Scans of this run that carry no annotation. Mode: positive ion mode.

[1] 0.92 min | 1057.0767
132.111 0.27
148.983 0.45
501.178 0.30
753.641 0.37
769.012 0.30
776.359 0.30
909.711 0.38
922.029 0.34
943.993 1.00
944.947 0.30
945.045 0.36
946.024 0.28
994.370 0.30
1019.944 0.36

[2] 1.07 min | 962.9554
314.963 0.11
527.916 0.17
622.727 0.13
674.536 0.16
683.311 0.14
710.373 0.10
842.598 0.13
863.853 0.11
869.560 0.18
871.274 0.12
922.000 0.15
959.967 1.00
960.974 0.15
962.963 0.14

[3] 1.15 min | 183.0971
95.973 0.29
97.968 1.00
111.078 0.22
113.958 0.24
118.939 0.23
130.969 0.26
159.971 0.24
163.147 0.05
183.095 0.20

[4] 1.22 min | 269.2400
107.083 0.33
115.981 0.23
123.112 0.32
149.061 0.45
167.145 0.48
229.219 1.00
267.131 0.30
267.162 0.49

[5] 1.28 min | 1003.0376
311.188 0.17
411.846 0.16
413.949 0.17
483.724 0.19
536.502 0.18
683.248 0.22
748.655 0.17
825.653 0.22
839.764 0.18
908.319 0.20
943.987 1.00
944.979 0.21
945.033 0.19
945.394 0.24

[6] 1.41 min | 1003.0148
169.132 0.26
331.352 0.13
443.032 0.19
727.535 0.19
730.512 0.25
763.337 0.40
771.741 0.29
852.530 0.35
943.990 1.00
944.039 0.15
944.972 0.15
945.038 0.19
946.024 0.20
949.413 0.20

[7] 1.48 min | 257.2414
97.062 0.53
100.954 0.49
137.131 0.78
149.136 0.58
167.148 0.51
191.177 0.48
198.015 0.38
215.200 0.40
216.059 0.55
219.208 0.46
220.212 0.64
237.224 0.46
238.222 1.00
239.142 0.46

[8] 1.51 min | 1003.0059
154.094 0.31
639.959 0.23
761.160 0.29
803.391 0.18
866.000 0.25
922.003 0.28
943.982 1.00
944.952 0.23
945.011 0.66
947.419 0.15
954.699 0.18
956.145 0.16
963.618 0.29
964.360 0.15

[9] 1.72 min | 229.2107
115.078 1.00
125.096 1.00
163.936 0.59
217.260 0.10

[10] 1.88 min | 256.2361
95.090 1.00
96.998 0.70
101.060 0.86
109.097 0.70
139.156 0.70
140.116 0.64
149.132 0.86
153.162 0.94
160.141 0.70
181.155 0.80
185.155 0.72
197.996 0.80
219.277 1.00
237.158 0.62

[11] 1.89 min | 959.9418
235.100 1.00
488.388 0.49
599.329 0.41
606.763 0.52
697.146 0.54
706.601 0.60
733.393 0.59
735.388 0.52
799.347 0.43
816.835 0.54
887.623 0.46
922.228 0.71
946.404 0.46
957.996 0.65

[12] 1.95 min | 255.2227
97.054 0.87
107.085 0.67
111.116 0.53
117.103 0.68
135.117 0.65
149.129 0.62
153.127 1.00
207.936 0.54
213.018 0.68
219.211 0.74
234.929 0.58
234.953 0.69
235.057 0.62
237.219 0.58

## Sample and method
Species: Homo sapiens
Acquired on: maXis
Preparation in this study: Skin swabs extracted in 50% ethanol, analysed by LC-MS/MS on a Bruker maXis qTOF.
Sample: time: day 9; material: facial skin swab
Title: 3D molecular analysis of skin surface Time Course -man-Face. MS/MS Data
